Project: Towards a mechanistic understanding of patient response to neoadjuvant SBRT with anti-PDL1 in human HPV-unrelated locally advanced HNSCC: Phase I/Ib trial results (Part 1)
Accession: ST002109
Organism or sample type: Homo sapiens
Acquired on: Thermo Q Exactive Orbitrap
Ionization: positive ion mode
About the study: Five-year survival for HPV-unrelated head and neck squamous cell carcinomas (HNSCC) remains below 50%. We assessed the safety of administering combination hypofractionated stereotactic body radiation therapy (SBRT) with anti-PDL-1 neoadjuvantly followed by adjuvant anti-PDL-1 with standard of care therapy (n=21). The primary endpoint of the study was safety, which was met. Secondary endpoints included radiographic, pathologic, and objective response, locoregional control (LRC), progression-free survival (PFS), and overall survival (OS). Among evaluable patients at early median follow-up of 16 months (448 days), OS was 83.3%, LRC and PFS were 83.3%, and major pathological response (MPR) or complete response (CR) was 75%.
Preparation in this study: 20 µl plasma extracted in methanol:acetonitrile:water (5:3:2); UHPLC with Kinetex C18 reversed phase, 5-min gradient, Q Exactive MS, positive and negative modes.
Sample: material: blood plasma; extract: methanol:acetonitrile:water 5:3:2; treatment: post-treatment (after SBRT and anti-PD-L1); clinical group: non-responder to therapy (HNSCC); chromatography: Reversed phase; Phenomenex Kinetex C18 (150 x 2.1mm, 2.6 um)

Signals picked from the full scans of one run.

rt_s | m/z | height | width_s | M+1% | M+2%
244 | 264.180 | 3.9e4 | 3 | - | -
244 | 332.056 | 3.7e4 | 3 | - | -
244 | 292.959 | 9.9e4 | 3 | - | -
244 | 132.068 | 6.5e4 | 8 | - | -
245 | 114.074 | 4.9e4 | 3 | - | -
245 | 258.030 | 6.6e4 | 15 | - | -
245 | 155.081 | 4.9e4 | 1 | - | -
245 | 189.075 | 4.1e4 | 2 | - | -
245 | 345.017 | 1.7e5 | 13 | - | -
245 | 350.021 | 1.5e5 | 9 | - | -
245 | 694.019 | 1.5e5 | 9 | 32 | -
245 | 709.040 | 1.4e5 | 9 | - | -
245 | 368.993 | 1.3e5 | 4 | - | -
245 | 303.023 | 1.3e5 | 14 | - | -
245 | 581.098 | 1.2e5 | 12 | - | -
245 | 324.002 | 1.1e5 | 18 | - | -
245 | 300.024 | 1.1e5 | 13 | - | -
245 | 87.056 | 1.1e5 | 8 | - | -
245 | 365.996 | 8.6e4 | 10 | - | -
245 | 689.015 | 7.0e4 | 13 | - | -
245 | 202.509 | 5.1e4 | 3 | - | -
245 | 85.040 | 4.9e4 | 8 | - | -
245 | 205.086 | 4.4e4 | 10 | - | -
245 | 227.485 | 4.2e4 | 2 | - | -
245 | 169.122 | 3.9e4 | 5 | - | -
246 | 470.988 | 5.9e4 | 9 | - | -
246 | 712.992 | 5.7e4 | 12 | - | -
246 | 85.067 | 5.2e4 | 4 | - | -
246 | 405.046 | 3.9e4 | 2 | - | -
246 | 373.016 | 3.6e4 | 4 | - | -
246 | 353.010 | 9.7e4 | 14 | - | -
246 | 706.041 | 8.8e4 | 8 | - | -
246 | 241.216 | 5.3e4 | 5 | - | -
246 | 101.035 | 5.1e4 | 25 | - | -
246 | 228.232 | 4.4e4 | 1 | - | -
246 | 131.070 | 3.2e4 | 2 | - | -
247 | 290.309 | 1.8e5 | 3 | - | -
247 | 292.962 | 1.2e5 | 11 | - | -
247 | 379.990 | 9.8e4 | 8 | - | -
247 | 675.079 | 8.3e4 | 7 | - | -
247 | 264.090 | 6.3e4 | 10 | - | -
247 | 693.017 | 5.5e4 | 7 | - | -
247 | 925.095 | 5.0e4 | 5 | - | -
247 | 322.077 | 4.4e4 | 3 | - | -
247 | 647.020 | 3.8e4 | 3 | - | -
247 | 293.236 | 1.1e5 | 4 | - | -
247 | 469.177 | 9.4e4 | 10 | - | -
247 | 538.164 | 9.0e4 | 13 | - | -
247 | 637.107 | 6.7e4 | 14 | - | -
247 | 952.169 | 6.5e4 | 17 | - | -
247 | 212.091 | 4.4e4 | 4 | - | -
247 | 873.186 | 4.2e4 | 8 | - | -
247 | 167.107 | 3.9e4 | 3 | - | -
247 | 229.070 | 3.5e4 | 2 | - | -
248 | 674.076 | 2.5e5 | 11 | - | -
248 | 643.103 | 9.3e4 | 12 | - | -
248 | 676.073 | 8.0e4 | 10 | - | -
248 | 538.145 | 4.8e4 | 25 | - | -
248 | 676.046 | 1.0e5 | 14 | - | -
248 | 213.983 | 5.3e4 | 1 | - | -
248 | 82.639 | 4.6e4 | 4 | - | -
248 | 178.086 | 4.2e4 | 5 | - | -
248 | 182.092 | 4.2e4 | 7 | - | -
248 | 122.097 | 3.3e4 | 2 | - | -
248 | 928.193 | 6.7e4 | 6 | - | -
248 | 94.066 | 5.3e4 | 17 | - | -
248 | 81.071 | 4.1e4 | 3 | - | -
248 | 214.123 | 3.5e4 | 3 | - | -
249 | 70.013 | 4.0e4 | 2 | - | -
249 | 161.064 | 2.7e5 | 12 | - | -
249 | 641.107 | 2.6e5 | 15 | - | -
249 | 636.104 | 2.3e5 | 10 | - | -
249 | 585.187 | 2.2e5 | 17 | - | -
249 | 317.084 | 1.9e5 | 30 | - | -
249 | 814.178 | 1.3e5 | 12 | - | -
249 | 872.184 | 1.1e5 | 11 | - | -
249 | 263.086 | 8.2e4 | 25 | - | -
249 | 932.193 | 8.0e4 | 9 | - | -
249 | 539.164 | 4.3e4 | 5 | - | -
249 | 143.081 | 2.4e5 | 22 | - | -
249 | 130.123 | 4.7e4 | 8 | - | -
249 | 188.092 | 4.5e4 | 10 | - | -
249 | 145.041 | 4.3e4 | 5 | - | -
249 | 594.157 | 4.2e4 | 4 | - | -
249 | 539.145 | 3.6e4 | 3 | - | -
250 | 115.070 | 4.0e4 | 3 | - | -
250 | 660.082 | 2.1e5 | 15 | - | -
250 | 146.045 | 7.9e4 | 18 | - | -
250 | 815.181 | 4.7e4 | 12 | - | -
250 | 173.514 | 4.4e4 | 5 | - | -
250 | 83.487 | 4.1e4 | 5 | - | -
250 | 203.102 | 3.5e4 | 2 | - | -
250 | 642.109 | 6.9e4 | 16 | - | -
250 | 122.060 | 6.4e4 | 12 | - | -
250 | 145.097 | 5.5e4 | 13 | - | -
250 | 103.059 | 4.4e4 | 3 | - | -
250 | 151.112 | 4.4e4 | 8 | - | -
250 | 198.992 | 3.3e4 | 6 | - | -
251 | 190.071 | 2.1e5 | 26 | - | -
251 | 166.026 | 1.9e5 | 15 | - | -
